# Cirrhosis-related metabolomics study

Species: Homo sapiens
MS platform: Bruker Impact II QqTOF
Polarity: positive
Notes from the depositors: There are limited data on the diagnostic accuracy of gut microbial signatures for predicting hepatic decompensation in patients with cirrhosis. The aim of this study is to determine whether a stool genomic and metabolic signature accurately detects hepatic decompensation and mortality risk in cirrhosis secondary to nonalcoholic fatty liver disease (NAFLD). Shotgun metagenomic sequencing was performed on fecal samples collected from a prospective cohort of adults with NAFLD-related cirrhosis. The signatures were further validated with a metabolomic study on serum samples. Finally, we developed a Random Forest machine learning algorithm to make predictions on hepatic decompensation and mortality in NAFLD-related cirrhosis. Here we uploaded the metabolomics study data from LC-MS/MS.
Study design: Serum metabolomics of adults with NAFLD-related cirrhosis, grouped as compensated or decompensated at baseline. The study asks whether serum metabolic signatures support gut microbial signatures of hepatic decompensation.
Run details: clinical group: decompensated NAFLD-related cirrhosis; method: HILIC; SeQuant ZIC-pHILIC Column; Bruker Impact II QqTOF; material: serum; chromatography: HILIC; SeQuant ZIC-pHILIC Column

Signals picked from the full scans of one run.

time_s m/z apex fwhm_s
501 623.255 1.4e3 44
501 162.059 8.8e2 10
501 609.246 6.9e2 22
501 181.070 6.8e2 17
503 201.087 1.3e3 10
503 741.326 7.2e2 43
503 703.276 5.5e2 16
506 450.326 1.4e3 28
506 191.056 6.5e2 28
506 467.350 6.3e2 34
506 784.582 5.3e2 40
508 147.076 1.2e3 19
508 284.134 7.1e2 13
508 380.258 5.5e2 34
508 134.061 5.1e2 10
508 617.261 4.1e2 31
508 953.333 3.9e2 19
508 445.706 3.8e2 28
511 105.030 1.1e3 22
511 891.401 5.9e2 52
511 86.060 5.7e2 25
511 197.128 4.8e2 13
514 114.128 1.1e3 28
514 449.195 9.3e2 46
514 132.066 6.4e2 31
514 194.104 5.7e2 20
514 905.385 4.6e2 16
516 433.212 5.4e2 28
517 347.124 2.1e3 22
517 133.098 1.9e3 25
517 632.221 8.8e2 17
517 158.119 5.1e2 23
520 160.134 1.6e3 31
520 777.297 1.2e3 34
520 523.364 7.5e2 41
520 102.092 6.7e2 9
520 646.233 6.6e2 31
520 311.201 6.0e2 22
523 134.028 2.8e3 15
523 117.055 1.8e3 12
523 99.044 1.7e3 24
523 806.306 8.1e2 69
525 69.045 2.7e3 15
525 230.114 2.6e3 20
525 88.039 2.2e3 15
525 247.129 1.3e3 18
525 422.140 8.4e2 12
528 69.034 1.4e3 21
528 541.140 8.7e2 18
528 228.196 6.6e2 43
528 315.234 4.8e2 23
531 158.046 1.6e3 15
531 128.043 7.2e2 30
531 130.051 6.3e2 32
534 333.145 2.6e3 24
534 496.209 1.2e3 18
534 542.291 9.5e2 44
534 787.604 8.6e2 18
534 115.040 8.5e2 27
534 425.345 7.0e2 53
534 785.584 5.6e2 24
537 222.098 1.7e3 30
537 161.038 1.4e3 9
537 204.088 1.3e3 21
537 148.076 1.2e3 15
537 146.054 1.1e3 30
540 483.187 1.7e3 12
540 131.118 4.6e2 29
543 834.369 2.1e3 15
543 565.385 1.2e3 12
543 283.134 7.5e2 12
543 374.151 7.4e2 41
543 312.109 6.0e2 26
543 676.547 4.2e2 41
543 923.352 3.5e2 21
546 499.213 2.1e3 15
546 789.840 1.7e3 18
546 785.351 1.0e3 27
549 715.816 1.7e3 15
549 776.846 9.9e2 18
549 128.072 9.1e2 21
549 188.092 8.5e2 26
549 783.375 5.8e2 41
552 74.023 1.8e3 18
552 203.082 1.6e3 12
552 204.099 1.2e3 15
552 384.151 9.9e2 12
555 500.216 2.7e3 12
555 843.393 2.3e3 24
555 772.851 1.5e3 15
555 200.129 1.3e3 15
555 762.315 1.1e3 24
555 762.588 7.1e2 12
555 775.316 7.0e2 15
555 312.112 6.9e2 41
555 731.607 6.7e2 29
558 829.884 2.0e3 12
558 87.026 1.5e3 12
558 166.054 1.4e3 15
558 782.569 1.4e3 32
558 599.251 9.5e2 15
561 786.602 2.6e3 39
561 129.055 2.5e3 12
561 147.066 2.5e3 18
561 126.092 2.2e3 12
561 784.586 1.7e3 45
561 314.181 1.5e3 9
561 184.090 1.4e3 12
561 803.842 1.4e3 12
561 734.569 1.2e3 36
561 205.069 1.1e3 12
561 177.088 1.0e3 18
561 760.832 9.5e2 12
561 810.598 8.3e2 32
564 685.302 2.5e3 12
564 215.140 2.5e3 18
564 424.343 2.2e3 50
564 671.783 2.2e3 21
564 619.752 2.1e3 12
564 701.561 1.7e3 41
564 163.087 1.5e3 12
564 732.555 1.1e3 38
564 675.541 1.0e3 35
567 129.103 2.5e3 15
567 144.066 1.3e3 33
567 396.312 1.3e3 18
567 475.172 1.3e3 12
567 454.318 1.0e3 27
567 154.055 8.4e2 15
567 449.198 6.9e2 12
570 225.090 2.1e3 15
570 332.141 1.2e3 18
570 617.262 9.5e2 12
573 684.816 8.5e2 12
576 664.273 1.4e3 21
576 115.039 7.8e2 32
576 211.099 7.3e2 18
576 620.755 5.2e2 18
579 86.060 1.7e3 12
582 300.278 1.8e3 17
582 217.130 1.8e3 15
582 136.049 1.5e3 12
582 599.551 5.5e2 12
585 83.060 2.2e3 14
588 126.103 2.8e3 12
588 152.038 1.1e3 11
588 91.039 1.0e3 41
591 74.023 1.9e3 12
591 149.027 1.6e3 11
591 109.029 1.5e3 20
591 181.071 1.3e3 17
591 132.102 1.3e3 12
591 161.093 9.0e2 24
591 703.573 8.7e2 23
591 138.076 5.8e2 21
593 768.850 1.9e3 15
593 117.055 1.6e3 39
593 266.123 6.6e2 12
596 103.039 1.5e3 18
599 168.076 1.5e3 12
599 343.124 1.1e3 21
599 142.048 1.1e3 12
599 159.050 8.0e2 21
599 169.147 4.3e2 30
602 342.140 2.5e3 12
602 173.093 1.7e3 12
602 213.113 1.1e3 39
605 114.092 2.2e3 12
605 104.071 1.6e3 15
605 699.279 1.1e3 18
605 655.280 8.6e2 15
605 310.113 8.5e2 9
605 346.154 5.0e2 24
608 240.090 1.3e3 15
611 522.203 7.7e2 9
611 311.125 7.6e2 9
612 205.130 2.4e3 12
612 814.364 1.4e3 15
614 175.109 2.7e3 12
614 167.074 9.6e2 6
614 106.087 5.7e2 48
615 144.066 1.4e3 9
615 760.595 6.8e2 24
615 651.249 4.7e2 21
618 282.120 1.6e3 15
618 601.071 9.9e2 15
618 181.039 9.4e2 15
618 442.059 7.1e2 15
618 872.070 6.2e2 15
621 501.056 2.8e3 18
621 552.062 2.7e3 15
621 791.574 2.7e3 15
621 740.569 2.6e3 15
621 189.077 2.6e3 12
621 203.053 2.5e3 12
621 738.569 2.4e3 15
621 444.059 2.3e3 18
621 137.045 1.9e3 15
621 821.071 1.9e3 12
621 553.059 1.8e3 18
